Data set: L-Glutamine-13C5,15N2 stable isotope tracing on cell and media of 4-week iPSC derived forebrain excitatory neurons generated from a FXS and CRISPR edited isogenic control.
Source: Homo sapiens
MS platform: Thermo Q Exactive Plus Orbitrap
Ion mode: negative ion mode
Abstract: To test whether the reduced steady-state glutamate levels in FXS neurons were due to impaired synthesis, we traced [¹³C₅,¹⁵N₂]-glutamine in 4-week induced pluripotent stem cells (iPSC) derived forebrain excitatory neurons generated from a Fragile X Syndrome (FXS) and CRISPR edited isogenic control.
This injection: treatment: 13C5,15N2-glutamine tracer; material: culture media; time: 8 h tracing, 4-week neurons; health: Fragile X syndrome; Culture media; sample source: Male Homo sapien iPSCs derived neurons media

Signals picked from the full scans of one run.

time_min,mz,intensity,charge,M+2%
15.46,200.057,3.1e5,-,-
15.46,135.019,3.0e5,-,-
15.46,161.082,3.0e5,-,-
15.46,160.062,3.0e5,-,-
15.46,213.089,2.9e5,-,-
15.46,203.057,2.9e5,-,-
15.46,210.078,2.7e5,-,-
15.46,156.056,2.7e5,-,-
15.46,137.046,2.7e5,-,-
15.46,185.083,2.7e5,-,-
15.46,127.050,2.5e5,-,-
15.46,159.030,2.5e5,-,-
15.46,158.035,2.5e5,-,-
15.46,190.062,2.4e5,-,-
15.46,203.093,2.4e5,-,-
15.46,196.062,2.4e5,-,-
15.46,149.035,2.4e5,-,-
15.46,199.062,2.4e5,-,-
15.46,165.077,2.4e5,-,-
15.46,177.041,2.3e5,-,-
15.46,134.047,2.3e5,-,-
15.46,191.093,2.3e5,-,-
15.46,104.024,2.3e5,-,-
15.46,151.062,2.3e5,-,-
15.46,174.078,2.3e5,-,-
15.46,119.060,2.3e5,-,-
15.46,98.035,2.3e5,-,-
15.46,97.003,2.2e5,-,-
15.46,200.094,2.2e5,-,-
15.46,217.073,2.2e5,-,-
15.46,142.040,2.2e5,-,-
15.46,135.067,2.2e5,-,-
15.46,232.084,2.2e5,-,-
15.46,96.055,2.2e5,-,-
15.46,172.051,2.2e5,-,-
15.46,118.004,2.2e5,-,-
15.46,126.030,2.1e5,-,-
15.46,154.061,2.1e5,-,-
15.46,218.068,2.1e5,-,-
15.46,169.051,2.1e5,-,-
15.46,211.073,2.1e5,-,-
15.46,162.030,2.1e5,-,-
15.46,212.094,2.0e5,-,-
15.46,143.035,2.0e5,-,-
15.46,226.073,2.0e5,-,-
15.46,185.046,2.0e5,-,-
15.46,204.089,2.0e5,-,-
15.46,241.084,2.0e5,-,-
15.46,162.078,2.0e5,-,-
15.46,164.082,2.0e5,-,-
15.46,155.045,1.9e5,-,-
15.46,199.073,1.9e5,-,-
15.46,255.100,1.9e5,-,-
15.46,176.082,1.9e5,-,-
15.46,243.100,1.8e5,1,26
15.46,100.003,1.8e5,-,-
15.46,141.030,1.8e5,-,-
15.46,230.068,1.8e5,-,-
15.46,108.044,1.8e5,-,-
15.46,153.030,1.8e5,-,-
15.46,180.077,1.8e5,-,-
15.46,230.105,1.7e5,1,-
15.46,178.073,1.7e5,-,-
15.46,192.077,1.7e5,-,-
15.46,168.041,1.7e5,-,-
15.46,213.078,1.6e5,-,-
15.46,267.100,1.6e5,-,-
15.46,189.041,1.6e5,-,-
15.46,123.030,1.6e5,-,-
15.46,219.088,1.6e5,-,-
15.46,117.045,1.6e5,-,-
15.46,155.036,1.6e5,-,-
15.46,158.072,1.6e5,-,-
15.46,174.041,1.6e5,-,-
15.46,244.084,1.5e5,-,-
15.46,207.088,1.5e5,-,-
15.46,253.085,1.5e5,-,-
15.46,239.105,1.4e5,1,-
15.46,180.041,1.4e5,-,-
15.46,146.046,1.4e5,-,-
15.46,167.057,1.4e5,-,-
15.46,258.100,1.4e5,-,-
15.46,212.058,1.4e5,-,-
15.46,194.057,1.4e5,-,-
15.46,246.100,1.4e5,-,-
15.46,234.100,1.3e5,-,-
15.46,93.045,1.3e5,-,-
15.46,141.066,1.3e5,-,-
15.46,126.019,1.3e5,-,-
15.46,218.104,1.3e5,-,-
15.46,115.029,1.3e5,-,-
15.46,182.047,1.3e5,-,-
15.46,167.045,1.2e5,-,-
15.46,119.035,1.2e5,-,-
15.46,188.094,1.2e5,-,-
15.46,153.066,1.2e5,-,-
15.49,229.084,1.4e5,-,-
15.54,76.003,1.8e5,-,-
15.56,94.003,5.9e5,-,-
15.56,111.055,4.7e5,-,-
15.56,132.019,2.9e5,-,-
15.56,115.014,1.7e5,-,-
15.56,136.014,1.3e5,-,-
15.56,119.035,1.2e5,-,-
15.78,180.957,1.7e5,-,-
15.87,111.019,9.5e5,-,-
15.87,144.056,9.5e5,-,-
15.87,116.024,9.2e5,-,-
15.87,198.078,8.1e5,-,-
15.87,178.061,7.2e5,-,-
15.87,139.050,7.1e5,-,-
15.87,191.057,7.1e5,-,-
15.87,117.020,6.7e5,-,-
15.87,120.019,6.5e5,-,-
15.87,138.030,6.4e5,-,-
15.87,147.030,6.2e5,-,-
15.87,205.073,5.9e5,-,-
15.87,94.029,5.8e5,-,-
15.87,108.056,5.2e5,-,-
15.87,110.024,4.9e5,-,-
15.87,132.019,4.9e5,-,-
15.87,135.019,4.7e5,-,-
15.87,134.071,4.6e5,-,-
15.87,172.051,4.6e5,-,-
15.87,185.083,4.4e5,-,-
15.87,204.089,4.2e5,-,-
15.87,196.062,4.2e5,-,-
15.87,156.056,4.2e5,-,-
15.87,151.062,4.0e5,-,-
15.87,135.067,4.0e5,-,-
15.87,137.046,3.9e5,-,-
15.87,169.051,3.8e5,-,-
15.87,118.004,3.5e5,-,-
15.87,126.030,3.3e5,-,-
15.87,158.072,3.2e5,-,-
15.87,115.029,3.1e5,-,-
15.87,123.030,3.1e5,-,-
15.87,165.041,2.8e5,-,-
15.87,192.077,2.8e5,-,-
15.87,144.019,2.6e5,-,-
15.87,117.045,2.6e5,-,-
15.87,153.030,2.6e5,-,-
15.87,215.094,2.6e5,-,-
15.87,100.003,2.4e5,-,-
15.87,186.067,2.3e5,-,-
15.87,119.035,2.3e5,-,-
15.87,94.040,2.3e5,-,-
15.87,218.104,2.3e5,-,-
15.87,167.045,1.9e5,-,-
15.87,124.014,1.9e5,-,-
15.87,92.032,1.9e5,-,-
15.87,164.057,1.9e5,-,-
15.87,127.014,1.9e5,-,-
15.87,112.003,1.6e5,-,-
15.87,137.071,1.6e5,-,-
15.87,125.071,1.5e5,-,-
15.87,152.082,1.5e5,-,-
15.87,96.044,1.4e5,-,-
15.87,105.019,1.2e5,-,-
15.90,133.040,1.0e6,-,-
15.90,99.019,9.6e5,-,-
15.90,150.030,8.4e5,-,-
15.90,138.066,7.5e5,-,-
15.90,188.057,7.4e5,-,-
15.90,190.073,7.1e5,-,-
15.90,94.003,7.1e5,-,-
15.90,140.046,6.8e5,-,-
15.90,193.073,6.3e5,-,-
15.90,111.055,6.0e5,-,-
15.90,135.030,5.9e5,-,-
15.90,113.035,5.7e5,-,-
15.90,151.050,5.6e5,-,-
15.90,203.057,4.8e5,-,-
15.90,203.093,4.3e5,-,-
15.90,114.019,4.1e5,-,-
15.90,127.050,3.9e5,-,-
15.90,110.043,3.7e5,-,-
15.90,190.062,3.6e5,-,-
15.90,185.046,3.6e5,-,-
15.90,142.040,3.6e5,-,-
15.90,104.024,3.5e5,-,-
15.90,211.073,3.4e5,-,-
15.90,176.057,3.3e5,-,-
15.90,218.068,3.2e5,-,-
15.90,76.003,2.8e5,-,-
15.90,168.041,2.7e5,-,-
15.90,148.062,2.6e5,-,-
15.90,97.003,2.5e5,-,-
15.90,79.029,2.5e5,-,-
15.90,155.045,2.4e5,-,-
15.90,126.019,2.4e5,-,-
15.90,180.041,2.4e5,-,-
15.90,146.046,2.2e5,-,-
15.90,188.046,2.2e5,-,-
15.90,188.094,2.1e5,-,-
15.90,227.069,2.0e5,-,-
15.90,167.057,1.9e5,-,-
15.90,215.068,1.9e5,-,-
15.90,139.014,1.6e5,-,-
15.90,168.077,1.6e5,-,-
15.90,172.070,1.6e5,-,-
15.90,216.052,1.5e5,-,-
15.90,139.061,1.3e5,-,-
15.90,140.034,1.3e5,-,-
15.92,158.126,1.2e5,-,-
15.97,117.020,6.0e5,-,-
15.97,131.043,1.5e5,-,-
15.99,146.071,7.1e5,-,-
15.99,173.083,6.9e5,-,-
15.99,158.046,6.5e5,-,-
15.99,135.055,6.3e5,-,-
15.99,177.041,4.2e5,-,-
15.99,160.062,4.1e5,-,-
15.99,213.089,4.0e5,-,-
15.99,174.078,3.9e5,-,-
15.99,164.082,3.8e5,-,-
15.99,212.094,3.8e5,-,-
15.99,98.035,3.8e5,-,-
15.99,217.073,3.7e5,-,-
15.99,154.061,3.5e5,-,-
15.99,219.089,3.2e5,-,-
15.99,213.078,2.9e5,-,-
15.99,237.089,2.2e5,1,6
15.99,115.014,2.0e5,-,-
15.99,227.069,1.9e5,-,-
15.99,119.035,1.8e5,-,-
15.99,197.083,1.6e5,-,-
15.99,139.061,1.4e5,-,-
15.99,251.105,1.4e5,1,-
15.99,242.069,1.4e5,-,-
15.99,245.079,1.3e5,-,-
15.99,248.079,1.3e5,-,-
16.02,97.039,1.0e6,-,-
16.02,152.046,9.4e5,-,-
16.02,216.089,8.4e5,-,-
16.02,214.073,8.3e5,-,-
16.02,201.078,8.2e5,-,-
16.02,166.061,8.1e5,-,-
16.02,123.019,7.8e5,-,-
16.02,174.067,6.9e5,-,-
16.02,184.062,6.2e5,-,-
16.02,159.030,5.5e5,-,-
16.02,96.008,5.5e5,-,-
16.02,176.046,5.4e5,-,-
16.02,210.078,5.2e5,-,-
16.02,89.013,5.1e5,-,-
16.02,200.057,5.0e5,-,-
16.02,183.067,4.5e5,-,-
16.02,199.062,4.5e5,-,-
16.02,149.035,4.5e5,-,-
16.02,161.082,4.5e5,-,-
16.02,96.055,4.2e5,-,-
16.02,162.030,4.1e5,-,-
16.02,200.094,4.1e5,-,-
16.02,162.078,4.0e5,-,-
16.02,119.060,4.0e5,-,-
16.02,143.035,3.9e5,-,-
16.02,191.093,3.8e5,-,-
16.02,155.035,3.6e5,-,-
16.02,199.073,3.5e5,-,-
16.02,146.054,3.5e5,-,-
16.02,180.077,3.5e5,-,-
16.02,189.041,3.4e5,-,-
16.02,165.077,3.2e5,-,-
16.02,170.046,3.1e5,-,-
16.02,147.055,3.0e5,-,-
16.02,76.987,3.0e5,-,-
16.02,207.088,2.9e5,-,-
16.02,141.030,2.9e5,-,-
16.02,182.047,2.8e5,-,-
16.02,174.041,2.3e5,-,-
16.02,153.066,2.2e5,-,-
16.02,141.066,1.9e5,-,-
16.02,215.057,1.9e5,-,-
16.02,156.041,1.8e5,-,-
16.02,73.016,1.7e5,-,-
16.02,149.071,1.5e5,-,-
16.02,165.066,1.3e5,-,-
16.02,195.067,1.2e5,-,-
16.04,228.089,6.5e5,-,-
16.04,158.035,5.6e5,-,-
16.04,232.084,4.2e5,-,-
16.04,226.073,4.1e5,-,-
16.04,225.089,4.0e5,-,-
16.04,229.084,3.9e5,-,-
16.04,176.082,3.9e5,-,-
16.04,230.068,3.6e5,-,-
16.04,255.100,3.5e5,-,-
16.04,243.100,3.5e5,-,-
16.04,241.084,3.4e5,-,-
16.04,230.105,3.3e5,-,-
16.04,240.089,3.1e5,-,-
16.04,246.100,3.0e5,-,-
16.04,244.084,3.0e5,-,-
16.04,108.044,2.9e5,-,-
16.04,242.105,2.9e5,-,-
16.04,220.084,2.8e5,-,-
16.04,253.085,2.8e5,-,-
16.04,267.100,2.6e5,-,-
16.04,259.095,2.4e5,-,-
16.04,239.105,2.4e5,-,-
16.04,188.082,2.3e5,-,-
16.04,258.100,2.3e5,-,-
16.04,231.089,2.1e5,-,-
16.04,221.104,2.1e5,-,-
16.04,257.116,2.0e5,-,-
16.04,234.100,2.0e5,-,-
16.04,223.074,1.9e5,-,-
16.04,229.073,1.9e5,-,-
16.04,254.105,1.9e5,-,-
16.04,285.111,1.9e5,-,-
16.04,273.111,1.8e5,-,-
16.04,224.094,1.8e5,-,-
16.04,269.116,1.8e5,-,-
16.04,271.096,1.8e5,-,-
16.04,231.100,1.8e5,-,-
16.04,282.111,1.7e5,-,-
16.04,257.080,1.7e5,-,-
16.04,227.105,1.7e5,-,-
16.04,221.068,1.7e5,-,-
16.04,235.084,1.6e5,-,-
16.04,238.074,1.5e5,-,-
16.04,252.101,1.5e5,-,-
16.04,264.101,1.4e5,-,-
16.04,252.089,1.4e5,-,-
16.04,227.094,1.4e5,-,-
16.04,122.043,1.4e5,-,-
16.04,268.096,1.3e5,-,-
16.04,256.084,1.3e5,-,-
16.04,283.095,1.3e5,-,-
16.04,281.116,1.3e5,-,-
16.04,270.100,1.3e5,-,-
16.04,270.111,1.3e5,-,-
16.04,294.112,1.3e5,-,-
16.04,239.069,1.3e5,-,-
16.04,226.110,1.3e5,-,-
16.04,222.078,1.2e5,-,-
16.04,265.085,1.2e5,-,-
16.04,197.046,1.2e5,-,-
16.04,279.100,1.2e5,-,-
16.04,266.116,1.2e5,-,-
16.04,240.100,1.2e5,-,-
16.04,262.095,1.2e5,-,-
16.04,245.116,1.2e5,-,-
16.04,223.083,1.2e5,-,-
16.09,158.943,1.2e5,-,-
16.16,246.930,1.3e5,-,-
16.19,213.186,1.2e5,-,-
16.21,195.905,2.1e5,-,-
16.21,272.884,1.3e5,-,-
16.23,94.003,4.2e5,-,-
16.23,117.928,2.0e5,-,-
16.23,104.024,1.9e5,-,-
16.23,84.019,1.5e5,-,-
16.33,232.084,2.3e5,-,-
16.33,169.051,2.2e5,-,-
16.33,241.084,2.2e5,-,-
16.33,211.073,2.1e5,-,-
16.33,225.089,2.1e5,-,-
16.33,240.089,2.0e5,-,-
16.33,219.088,1.9e5,-,-
16.33,244.084,1.8e5,-,-
16.33,229.084,1.8e5,-,-
16.33,243.100,1.8e5,-,-
16.33,242.105,1.6e5,-,-
16.33,212.057,1.6e5,-,-
16.33,230.068,1.5e5,-,-
16.33,253.085,1.5e5,-,-
16.33,220.084,1.4e5,-,-
16.33,186.067,1.4e5,-,-
16.33,215.068,1.4e5,-,-
16.33,258.100,1.4e5,-,-
16.33,115.029,1.3e5,-,-
16.33,229.073,1.3e5,-,-
16.33,246.100,1.2e5,-,-
16.33,234.100,1.2e5,-,-
16.36,143.035,1.7e5,-,-
16.38,140.045,5.3e5,-,-
16.38,117.019,3.6e5,-,-
16.38,168.041,2.1e5,-,-
16.38,118.004,2.1e5,-,-
16.38,199.073,1.8e5,-,-
16.38,72.992,1.7e5,-,-
16.38,147.055,1.6e5,-,-
16.38,149.054,1.6e5,-,-
16.38,115.014,1.6e5,-,-
16.47,240.089,1.7e5,-,-
16.47,244.084,1.5e5,-,-
16.47,224.916,1.2e5,-,-
